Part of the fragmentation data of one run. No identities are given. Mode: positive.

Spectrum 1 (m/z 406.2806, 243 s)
strong (>30%): 100.0763
medium (5-30%): 398.2788 389.2337 388.2094 371.2820 289.3088 113.1059
weak (<5%): 332.2924

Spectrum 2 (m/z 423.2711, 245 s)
strong (>30%): 414.7424 405.2594
medium (5-30%): 415.4615 406.1831 378.9540 377.2435 365.2285 363.2823 362.2333 351.1323 335.3286 323.2925 277.1761
weak (<5%): 387.4589 380.0676 341.1162 333.0257 331.1428 247.1752 239.2526 207.1359 179.0890

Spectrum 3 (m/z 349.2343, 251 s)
strong (>30%): 331.2173
medium (5-30%): 341.0478 333.0037 332.1665 314.2235 313.3141 308.3507 307.2987 305.2721 304.1122 303.3362 289.2372 286.1955 285.1744 248.1731 247.0989 245.1332 233.1977 231.1574 215.2139 205.1281 165.1591 149.0992
weak (<5%): 290.8792 249.2650 241.1880 233.9288

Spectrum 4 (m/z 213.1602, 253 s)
strong (>30%): 195.0921 138.0566
medium (5-30%): 196.1195 177.1427 167.1417 155.1611 153.1822 140.0445 139.1236
weak (<5%): 185.2396 154.1757 98.1363

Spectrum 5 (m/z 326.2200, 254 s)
strong (>30%): 309.1769 133.0334
medium (5-30%): 308.1343 221.0869 177.0829 89.0848

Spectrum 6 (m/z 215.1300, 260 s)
strong (>30%): 197.2159 123.0948 97.0877
medium (5-30%): 198.1772 187.1867 181.2194 179.1687 169.2075 159.1242 158.1289 157.1751 155.0793 141.1721 139.1338 138.1473 137.1545 127.1532 121.1215 114.1502 109.1100
weak (<5%): 180.1287 163.1392 153.0811 116.0433 113.1385

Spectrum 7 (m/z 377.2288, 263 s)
strong (>30%): 359.2118
medium (5-30%): 359.8430 354.7164 347.2068 345.1197 342.2661 336.3799 335.1979 334.1618 333.1539 332.1120 329.3286 319.0221 315.0955 314.2225 299.1026 295.2571 289.3221 281.1135 280.2073 279.1898 277.1906 271.2729 261.1561 259.1426 249.0095 241.2969 239.0906 237.1365 235.2155 233.1186 223.1807 211.1227 201.1843 171.0618 109.0692

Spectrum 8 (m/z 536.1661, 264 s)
strong (>30%): 415.0370 299.0622 281.0516 149.0451
medium (5-30%): 359.0291 344.9769 341.0180 239.0950 223.0639 221.0847 167.0557

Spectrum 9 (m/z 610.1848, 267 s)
strong (>30%): 355.0702
medium (5-30%): 418.9958 415.0364 400.9846 344.9765 299.0619 285.0098 281.0515 239.0950 221.0843 167.0555 149.0450

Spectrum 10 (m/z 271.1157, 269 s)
strong (>30%): 253.2271 225.1075 197.1209 156.1515
medium (5-30%): 254.2643 235.2215 229.1805 215.2077 211.2410 195.2322 183.1362 181.0724 171.1695 139.0602 137.0331 125.0708 123.0741 113.0822
weak (<5%): 165.1724

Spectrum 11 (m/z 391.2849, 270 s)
strong (>30%): 279.1437 149.0048 113.0913
medium (5-30%): 374.2357 373.3563 331.1288 279.7881 261.2100 167.0292 71.0949
weak (<5%): 271.2244

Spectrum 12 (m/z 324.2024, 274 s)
strong (>30%): 313.8027 306.1724 288.7109 247.0748 209.8291 164.9976 140.1434 139.1135 126.9172 105.0335

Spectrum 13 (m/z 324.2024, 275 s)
strong (>30%): 306.2254
medium (5-30%): 307.2890 305.0222 283.1783 282.2614 280.2224 278.2184 277.3106 265.2837 252.2315 237.0880 236.1813 235.1854 225.1801 190.0858 156.9505 155.1930 131.0230 109.1437 95.1174
weak (<5%): 293.1418 289.1750 279.2991 271.2513 262.2116 209.0637 179.0942 89.1207

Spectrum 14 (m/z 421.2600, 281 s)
strong (>30%): 404.2263 403.3055 361.2061
medium (5-30%): 393.1608 389.3517 386.3538 385.4459 379.7155 377.1525 375.3587 372.8543 363.2051 359.0955 355.9001 347.2423 345.1613 333.2601 305.3722 291.1975 244.0145 235.2066 195.1660 193.1540 171.1071 155.0481 137.1418 123.1028
weak (<5%): 343.6860 341.1387 240.2852 135.0838

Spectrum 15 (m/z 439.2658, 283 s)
strong (>30%): 421.2366 379.1557
medium (5-30%): 431.3520 430.4103 422.2886 402.7706 398.2305 397.1229 395.3916 393.3002 381.2537 365.2813 363.2332 359.2569 351.2941 347.2211 345.2267 339.3393 325.2032 309.2439 308.0851 307.2851 299.1282 297.3478 295.2075 293.1447 291.1875 265.1788 253.1414 251.1601 221.1016 219.1682 211.1089 208.8861 195.2114 124.1587

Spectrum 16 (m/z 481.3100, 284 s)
strong (>30%): 472.9781
medium (5-30%): 464.3880 463.2949 405.2502 387.2824 369.3152 157.0701
weak (<5%): 423.3236

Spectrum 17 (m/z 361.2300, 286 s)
strong (>30%): 344.2835 343.3472 287.1865 273.1845
medium (5-30%): 345.2244 333.3543 332.3047 330.3565 326.1421 325.2487 319.9685 319.2619 316.3645 315.2621 303.0268 302.1178 301.1675 299.0683 298.3528 288.1655 286.2757 285.1893 283.3510 271.1639 269.2869 255.1482 237.2065 229.2886 213.1121 211.2029 197.0178 195.1530 179.2252 155.0323 139.1182 138.0800

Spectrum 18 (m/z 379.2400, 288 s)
strong (>30%): 362.2943 361.3687
medium (5-30%): 370.8376 364.3731 351.3980 347.2319 343.3611 339.0779 335.4053 333.3122 321.1121 319.2845 317.3521 315.3149 305.2860 303.1807 291.1904 290.2259 275.3316 263.1894 251.2807 249.2202 209.2238 181.1940 157.1869 137.1288 123.0525 111.1191
weak (<5%): 334.4120 302.1646 261.2809 239.2500 200.9527 173.0982 113.1428

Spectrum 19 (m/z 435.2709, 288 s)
strong (>30%): 98.9843
medium (5-30%): 295.0902 210.9491 208.9526
weak (<5%): 137.0955 137.0570 123.8764 123.1596 106.8911

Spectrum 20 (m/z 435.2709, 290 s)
strong (>30%): 417.3372 323.0519
medium (5-30%): 424.1214 419.1946 418.2455 413.4844 400.3042 399.3199 391.1962 389.4537 377.3499 373.2029 363.4141 361.1581 357.2652 353.3304 345.1880 343.1445 331.2698 329.0742 325.0248 320.9587 301.0166 295.1730 287.1775 281.2738 263.1162 255.1625 237.0288 225.1552 215.2648 213.0583 195.2246 165.0568 123.0864
weak (<5%): 294.3378

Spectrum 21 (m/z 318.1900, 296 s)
strong (>30%): 301.1791 300.2294
medium (5-30%): 283.2697 282.2921 276.1874 273.1875 255.2883 243.0089 185.1173 177.0990 157.1250 153.1955 137.1443 127.1189 125.0152 123.0985 113.1078 111.1374 101.1209 99.1294 97.1024
weak (<5%): 256.1898 171.1606 141.1507 103.0764

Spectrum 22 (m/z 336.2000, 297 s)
strong (>30%): 319.2707 318.2933 301.2641
medium (5-30%): 327.8006 321.6642 307.3077 304.2250 300.2980 294.8814 293.2281 285.2407 278.3246 276.1807 261.1149 258.2484 250.1252 245.1526 231.2477 229.1658 215.0502 209.1805 206.1745 204.1831 201.1755 169.1285 164.1716 157.1347 139.1664 121.1371 115.0991 111.1451 109.0910 101.0442 97.1209
weak (<5%): 308.3635 85.0700

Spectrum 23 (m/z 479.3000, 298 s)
strong (>30%): 462.2084 461.1964 421.2502 419.2496
medium (5-30%): 470.0883 468.4342 467.7198 444.3059 443.1539 436.6892 435.4837 434.3439 422.4506 416.3764 405.3186 404.3177 403.2092 391.4432 363.1457 350.3022 349.0879 345.2964 343.2722 325.3578 319.2115 305.1288 263.2076 241.1721 158.0629
weak (<5%): 291.2364 239.1212 177.2038 115.0548

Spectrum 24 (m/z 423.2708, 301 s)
strong (>30%): 405.2982 365.3151 363.2973 347.3527
medium (5-30%): 414.9020 406.1892 387.3343 377.2930 360.3085 349.3407 346.7267 345.1203 335.2522 329.1461 291.2569 273.2709 249.2527 239.2292 209.2363
weak (<5%): 322.1264 309.1497 235.1392 215.1015 213.1747

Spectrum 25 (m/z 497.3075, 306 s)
strong (>30%): 479.4053 439.3745 437.1994 421.3347
medium (5-30%): 480.3002 470.9556 463.3852 461.3094 451.3477 438.2788 436.2266 423.2793 417.1815 410.3408 409.3142 403.3951 397.2234 383.3133 377.0645 369.2909 367.3026 365.1723 353.2275 351.2489 333.2051 311.3152 309.3203 289.2766 267.0776 253.2387 251.1850 239.1292 237.1645 181.2089 157.1158 155.1056

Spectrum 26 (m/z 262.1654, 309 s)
strong (>30%): 250.8705 244.1288 235.8953 197.1839 162.9065 150.9635 149.0601 123.0816 119.0659 105.0340

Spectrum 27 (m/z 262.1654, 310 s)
strong (>30%): 245.0938 244.2556 227.1230 185.0742
medium (5-30%): 243.1142 234.1170 230.2558 221.0381 220.1497 219.0485 217.1713 216.2225 203.9826 201.1618 199.1507 171.1143 140.0959 138.0383 127.0589
weak (<5%): 258.9620 139.1106

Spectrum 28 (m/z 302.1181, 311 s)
strong (>30%): 285.1933 284.1413
medium (5-30%): 267.2567 257.3228 241.2588 227.1796 225.1591 169.1076 167.1524 157.1941 99.0979 97.1283
weak (<5%): 251.2264 226.2869

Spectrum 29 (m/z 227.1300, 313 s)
strong (>30%): 209.1062 169.0651
medium (5-30%): 191.2079 185.1579 181.1789 167.1075 155.0848
weak (<5%): 111.1453

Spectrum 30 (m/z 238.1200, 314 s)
strong (>30%): 238.1207 180.0789 156.1387
medium (5-30%): 98.0967

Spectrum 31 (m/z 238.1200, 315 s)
strong (>30%): 180.0367 156.0970
medium (5-30%): 220.1316

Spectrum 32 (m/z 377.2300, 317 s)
strong (>30%): 359.2005
medium (5-30%): 368.3310 360.2601 342.3098 341.2710 332.2455 331.1966 319.2917 317.1055 314.1374 265.0275 170.1380
weak (<5%): 335.1285 333.2627 305.1496 289.0904 221.2028 213.1139 113.0771 99.0937

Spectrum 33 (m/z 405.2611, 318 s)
strong (>30%): 388.2617 387.4297
medium (5-30%): 396.7418 386.7655 375.3524 373.4554 370.3540 361.3081 356.9550 349.2455 347.3085 345.1525 342.3130 331.2828 329.2610 297.8061 287.1768 277.2838 274.9089 269.2881 213.2004 183.1107 139.0403
weak (<5%): 291.3183 288.2961 285.2926 265.2590 252.3017 243.1015

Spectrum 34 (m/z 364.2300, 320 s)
strong (>30%): 347.2081 346.2355 329.2424 248.2026 113.1008
medium (5-30%): 335.8227 328.3568 307.3246 306.2567 305.2452 304.2523 301.3318 292.3088 290.3030 277.2931 271.0828 267.1608 251.2146 241.1799 227.2887 216.2611 180.1104 171.1757 169.0837 167.1581 157.0878 150.0424 149.0680 115.0797 111.1058 101.1325 95.0718
weak (<5%): 331.3514 323.1601 322.3272 229.2488

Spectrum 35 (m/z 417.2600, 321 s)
strong (>30%): 400.1459 399.1319 329.1010
medium (5-30%): 409.2377 389.2818 382.2290 381.1575 373.7496 373.1302 372.2690 371.3120 359.1481 357.9662 357.1085 354.1220 353.2191 343.2917 342.2548 329.9653 327.2515 323.2711 297.2168 287.1310 285.1749 283.0847 271.0575 269.2119 255.1772 253.1262 227.1733 213.1720 211.0887 209.0943 197.1765 195.0821 123.0859

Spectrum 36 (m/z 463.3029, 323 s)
strong (>30%): 446.2949 445.2391
medium (5-30%): 428.4039 419.1343 405.2929 403.1902 387.0159
weak (<5%): 454.4179 427.2642 421.3665 389.4126 363.1949

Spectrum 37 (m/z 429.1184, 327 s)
strong (>30%): 385.1973 341.0553 318.9409
medium (5-30%): 412.3447 411.2477 369.1034 359.0609 355.2665 297.1938
weak (<5%): 255.1491 209.0244

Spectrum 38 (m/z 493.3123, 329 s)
strong (>30%): 475.3054 435.3531 433.2827
medium (5-30%): 484.9928 478.2375 476.3015 461.4984 458.4226 457.5191 448.2167 433.9073 432.3171 421.4595 419.2709 417.3590 412.2675 405.2983 403.2611 399.4551 393.2170 381.2396 365.2526 363.2843 323.2323 303.2694 285.2132 271.1501 267.2799 250.2426 249.1503 245.2065 235.0709 213.0832 203.1472 198.1093 123.1496

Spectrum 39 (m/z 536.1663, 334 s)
strong (>30%): 415.0366 299.0620 281.0513 149.0450
medium (5-30%): 359.0285 344.9764 341.0179 239.0950 223.0637 221.0842 167.0555
weak (<5%): 225.0430

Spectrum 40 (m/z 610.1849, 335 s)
strong (>30%): 355.0702
medium (5-30%): 418.9957 415.0366 400.9853 299.0620 285.0098 281.0514 239.0950 221.0844 167.0556 149.0450
weak (<5%): 344.9763

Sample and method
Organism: Homo sapiens
Acquired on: LTQ Orbitrap Velos
Preparation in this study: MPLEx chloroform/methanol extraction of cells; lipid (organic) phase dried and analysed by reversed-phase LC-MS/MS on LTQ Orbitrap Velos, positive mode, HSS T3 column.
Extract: MPLEx chloroform/methanol, lipid phase
Material: primary human airway epithelial cells
Treatment: icMERS-CoV infection
Time: 12 h
Method: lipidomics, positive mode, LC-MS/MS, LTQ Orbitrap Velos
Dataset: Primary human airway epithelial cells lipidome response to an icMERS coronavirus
